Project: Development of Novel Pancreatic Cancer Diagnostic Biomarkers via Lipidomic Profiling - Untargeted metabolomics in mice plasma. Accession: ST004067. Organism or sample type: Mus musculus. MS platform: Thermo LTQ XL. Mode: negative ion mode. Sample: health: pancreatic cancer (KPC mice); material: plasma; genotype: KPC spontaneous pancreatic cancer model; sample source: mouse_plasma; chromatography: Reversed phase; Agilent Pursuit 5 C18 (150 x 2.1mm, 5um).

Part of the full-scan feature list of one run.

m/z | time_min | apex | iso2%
452.9 | 14.97 | 2.6e4 | -
173.1 | 15.11 | 2.6e4 | -
115.3 | 15.30 | 2.6e4 | -
229.2 | 15.38 | 2.3e4 | -
187.0 | 15.46 | 2.0e4 | -
285.2 | 15.64 | 2.6e4 | -
452.9 | 15.75 | 2.7e4 | -
257.2 | 15.80 | 2.4e4 | -
229.2 | 15.86 | 2.6e4 | -
115.3 | 16.29 | 2.5e4 | -
452.9 | 16.32 | 2.7e4 | -
105.0 | 16.38 | 2.4e4 | -
187.0 | 16.48 | 2.5e4 | -
115.3 | 16.59 | 2.6e4 | -
173.1 | 16.60 | 4.0e4 | -
105.0 | 16.60 | 2.9e4 | -
187.0 | 16.60 | 2.8e4 | -
115.3 | 16.92 | 2.5e4 | -
139.0 | 17.08 | 1.4e5 | -
97.0 | 17.08 | 3.9e4 | -
105.0 | 17.08 | 2.7e4 | -
103.0 | 17.09 | 8.6e4 | -
219.0 | 17.19 | 3.5e4 | -
141.0 | 17.48 | 4.2e4 | -
113.0 | 17.54 | 1.8e6 | -
249.0 | 17.54 | 1.1e6 | -
316.9 | 17.54 | 7.3e5 | -
181.0 | 17.54 | 5.8e5 | -
384.9 | 17.54 | 2.9e5 | -
452.9 | 17.54 | 1.1e5 | -
238.9 | 17.54 | 8.8e4 | -
306.9 | 17.54 | 7.9e4 | -
155.0 | 17.54 | 3.4e5 | -
129.0 | 17.54 | 1.1e5 | -
242.9 | 17.62 | 4.3e5 | -
227.0 | 17.62 | 2.4e5 | -
310.9 | 17.62 | 2.1e5 | -
378.9 | 17.62 | 1.3e5 | -
295.0 | 17.62 | 1.1e5 | -
159.0 | 17.64 | 3.4e5 | -
159.0 | 17.68 | 3.8e5 | -
131.0 | 17.74 | 5.4e4 | -
175.0 | 17.75 | 1.3e6 | -
304.9 | 17.75 | 2.9e5 | -
161.0 | 17.75 | 2.3e5 | -
189.0 | 17.75 | 2.1e5 | -
288.9 | 17.75 | 1.9e5 | -
262.9 | 17.75 | 8.9e4 | -
147.0 | 17.75 | 6.5e4 | -
164.9 | 17.76 | 1.0e5 | -
139.0 | 17.76 | 5.8e4 | -
147.0 | 18.01 | 2.7e4 | -
254.9 | 19.05 | 2.9e4 | -
219.0 | 19.41 | 3.1e4 | -
184.9 | 19.46 | 2.4e4 | -
378.9 | 19.58 | 2.7e4 | -
